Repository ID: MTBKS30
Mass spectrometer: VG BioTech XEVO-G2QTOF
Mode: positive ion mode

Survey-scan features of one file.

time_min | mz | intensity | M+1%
5.49 | 1251.340 | 8.9e2 | -
5.49 | 1154.330 | 6.5e2 | -
5.49 | 569.221 | 5.4e2 | -
5.50 | 555.139 | 5.7e2 | -
5.50 | 1072.410 | 4.8e2 | -
5.50 | 481.190 | 7.4e2 | -
5.50 | 609.154 | 4.9e2 | -
5.50 | 667.188 | 1.3e3 | 23
5.50 | 1154.346 | 1.0e3 | -
5.50 | 1072.386 | 8.4e2 | 35
5.50 | 1290.343 | 7.0e2 | -
5.51 | 1071.384 | 1.2e3 | -
5.51 | 1054.372 | 1.3e3 | 33
5.51 | 466.260 | 9.7e2 | -
5.51 | 511.195 | 8.0e2 | -
5.51 | 580.194 | 5.2e2 | -
5.51 | 503.215 | 5.1e2 | -
5.52 | 499.197 | 1.4e3 | 25
5.52 | 530.203 | 7.8e2 | -
5.52 | 1054.395 | 7.5e2 | -
5.52 | 586.224 | 7.2e2 | -
5.52 | 1290.321 | 6.3e2 | -
5.52 | 566.221 | 6.0e2 | -
5.52 | 1251.285 | 8.3e2 | -
5.52 | 763.126 | 7.6e2 | -
5.53 | 1251.322 | 1.4e3 | -
5.53 | 566.203 | 5.2e2 | -
5.53 | 1053.381 | 1.5e3 | -
5.53 | 495.201 | 6.1e2 | -
5.53 | 1133.337 | 5.0e2 | -
5.53 | 503.206 | 5.4e2 | -
5.53 | 628.155 | 7.3e2 | -
5.54 | 1169.326 | 1.5e3 | -
5.54 | 579.188 | 1.4e3 | -
5.54 | 569.222 | 6.2e2 | -
5.54 | 1072.383 | 6.1e2 | -
5.54 | 1053.369 | 1.0e3 | 73
5.54 | 481.219 | 9.2e2 | -
5.54 | 630.269 | 8.4e2 | -
5.55 | 586.231 | 6.4e2 | -
5.55 | 1170.377 | 6.1e2 | -
5.55 | 621.200 | 6.3e2 | -
5.56 | 630.275 | 5.2e2 | 58
5.56 | 765.119 | 5.2e2 | -
5.56 | 1071.379 | 5.1e2 | -
5.56 | 568.223 | 1.0e3 | -
5.56 | 1170.335 | 6.0e2 | -
5.57 | 1170.355 | 6.7e2 | -
5.57 | 548.209 | 6.3e2 | -
5.57 | 667.180 | 6.5e2 | 51
5.57 | 343.162 | 5.8e2 | -
5.58 | 1153.358 | 7.0e2 | -
5.58 | 547.214 | 1.1e3 | -
5.58 | 547.191 | 7.9e2 | -
5.58 | 548.202 | 5.5e2 | -
5.58 | 1152.321 | 6.8e2 | -
5.58 | 491.170 | 4.8e2 | -
5.58 | 1249.319 | 1.0e3 | -
5.58 | 627.173 | 9.9e2 | -
5.59 | 625.256 | 7.7e2 | -
5.59 | 672.209 | 4.8e2 | -
5.59 | 209.117 | 7.8e2 | -
5.60 | 607.160 | 6.2e2 | -
5.60 | 531.208 | 5.7e2 | 25
5.60 | 565.202 | 7.3e2 | -
5.60 | 467.207 | 7.9e2 | 33
5.60 | 343.160 | 5.9e2 | 23
5.60 | 547.203 | 1.0e3 | -
5.60 | 510.185 | 8.5e2 | -
5.61 | 493.178 | 5.6e2 | -
5.61 | 530.207 | 9.1e2 | -
5.61 | 449.201 | 5.7e2 | -
5.61 | 512.202 | 8.9e2 | -
5.61 | 493.187 | 6.2e2 | -
5.61 | 547.214 | 5.7e2 | -
5.61 | 546.217 | 6.8e2 | -
5.62 | 466.192 | 1.1e3 | -
5.62 | 493.176 | 4.8e2 | -
5.62 | 467.199 | 6.7e2 | -
5.63 | 530.212 | 7.1e2 | -
5.63 | 491.174 | 4.9e2 | -
5.63 | 579.190 | 1.5e3 | -
5.64 | 158.961 | 9.8e2 | -
5.64 | 112.019 | 5.5e2 | -
5.64 | 674.228 | 1.2e3 | 52
5.64 | 545.201 | 9.2e2 | -
5.65 | 1290.524 | 5.1e2 | -
5.66 | 1290.821 | 5.2e2 | -
5.66 | 1289.492 | 9.0e2 | 135
5.66 | 967.878 | 4.8e2 | -
5.67 | 158.003 | 5.2e2 | -
5.67 | 590.276 | 4.8e2 | 26
5.67 | 528.205 | 1.3e3 | -
5.68 | 111.020 | 1.3e3 | -
5.68 | 311.570 | 6.5e2 | -
5.68 | 625.165 | 7.4e2 | -
5.68 | 625.263 | 5.2e2 | -
5.68 | 566.153 | 8.3e2 | -
5.69 | 481.187 | 1.1e3 | 29
5.69 | 590.262 | 4.9e2 | -
5.69 | 464.180 | 9.4e2 | -
5.70 | 311.573 | 6.8e2 | -
5.70 | 481.183 | 1.1e3 | -
5.70 | 312.573 | 9.1e2 | 37
5.70 | 572.250 | 6.7e2 | -
5.70 | 567.152 | 6.5e2 | -
5.70 | 512.188 | 1.2e3 | -
5.70 | 1035.361 | 7.9e2 | 66
5.70 | 819.247 | 6.0e2 | -
5.71 | 550.214 | 1.2e3 | -
5.71 | 595.193 | 5.9e2 | -
5.71 | 333.085 | 1.1e3 | -
5.71 | 465.185 | 9.9e2 | -
5.71 | 555.151 | 5.5e2 | -
5.71 | 546.233 | 5.2e2 | -
5.71 | 464.189 | 4.9e2 | -
5.71 | 566.148 | 9.7e2 | -
5.71 | 567.232 | 4.9e2 | -
5.71 | 447.180 | 6.4e2 | 27
5.72 | 1055.378 | 5.4e2 | -
5.72 | 1037.370 | 5.3e2 | -
5.72 | 464.173 | 8.1e2 | -
5.72 | 567.161 | 7.9e2 | -
5.72 | 1053.362 | 7.2e2 | -
5.72 | 618.314 | 5.8e2 | -
5.72 | 531.201 | 5.5e2 | 52
5.72 | 595.183 | 1.0e3 | -
5.72 | 550.206 | 8.2e2 | -
5.72 | 572.247 | 8.0e2 | -
5.72 | 334.086 | 5.2e2 | -
5.72 | 566.157 | 8.4e2 | -
5.72 | 546.223 | 4.9e2 | -
5.75 | 606.249 | 6.3e2 | -
5.76 | 548.203 | 7.0e2 | -
5.76 | 463.168 | 5.0e2 | -
5.76 | 606.232 | 1.0e3 | -
5.76 | 431.218 | 6.2e2 | -
5.76 | 636.316 | 5.6e2 | -
5.76 | 718.302 | 7.7e2 | -
5.77 | 493.193 | 6.0e2 | -
5.77 | 600.198 | 5.1e2 | -
5.77 | 565.213 | 4.9e2 | -
5.77 | 549.202 | 4.8e2 | -
5.78 | 548.201 | 6.3e2 | -
5.78 | 692.224 | 6.0e2 | -
5.78 | 499.224 | 4.8e2 | -
5.78 | 548.207 | 6.7e2 | -
5.78 | 112.018 | 5.7e2 | -
5.78 | 449.223 | 8.2e2 | -
5.78 | 169.086 | 5.8e2 | -
5.78 | 549.214 | 4.9e2 | -
5.79 | 714.226 | 6.1e2 | -
5.79 | 431.223 | 1.6e3 | 31
5.79 | 614.220 | 5.6e2 | -
5.79 | 449.232 | 1.1e3 | -
5.80 | 579.194 | 1.0e3 | -
5.80 | 449.243 | 5.8e2 | -
5.80 | 600.206 | 5.2e2 | -
5.81 | 449.225 | 6.7e2 | -
5.81 | 672.280 | 5.6e2 | -
5.81 | 579.193 | 7.4e2 | -
5.81 | 579.185 | 8.5e2 | -
5.82 | 549.210 | 5.2e2 | -
5.82 | 528.201 | 5.9e2 | -
5.82 | 567.223 | 5.0e2 | -
5.84 | 1021.379 | 7.6e2 | -
5.84 | 591.151 | 5.4e2 | -
5.84 | 431.219 | 5.2e2 | -
5.84 | 612.265 | 5.6e2 | -
5.84 | 614.279 | 5.0e2 | -
5.85 | 532.208 | 1.5e3 | -
5.85 | 749.140 | 4.8e2 | 40
5.85 | 1218.333 | 1.0e3 | -
5.85 | 747.143 | 8.8e2 | -
5.85 | 203.180 | 8.5e2 | -
5.85 | 1141.375 | 5.3e2 | -
5.85 | 1021.393 | 1.3e3 | -
5.85 | 530.221 | 8.4e2 | -
5.85 | 449.233 | 6.1e2 | -
5.85 | 497.227 | 6.0e2 | -
5.85 | 651.194 | 9.8e2 | -
5.85 | 581.204 | 6.6e2 | -
5.86 | 1022.371 | 6.3e2 | -
5.86 | 1121.344 | 1.2e3 | -
5.86 | 503.205 | 1.3e3 | -
5.86 | 1218.322 | 1.1e3 | -
5.86 | 612.259 | 7.5e2 | -
5.86 | 493.189 | 6.5e2 | -
5.87 | 1022.393 | 1.1e3 | 29
5.87 | 459.165 | 8.3e2 | -
5.87 | 1040.408 | 7.3e2 | 61
5.87 | 1121.369 | 1.1e3 | -
5.87 | 493.183 | 8.0e2 | -
5.87 | 1039.398 | 1.3e3 | 63
5.87 | 1218.298 | 7.0e2 | -
5.87 | 1217.354 | 5.8e2 | -
5.88 | 651.197 | 1.2e3 | -
5.88 | 1121.337 | 8.7e2 | -
5.88 | 1218.321 | 1.0e3 | -
5.89 | 493.187 | 7.7e2 | 25
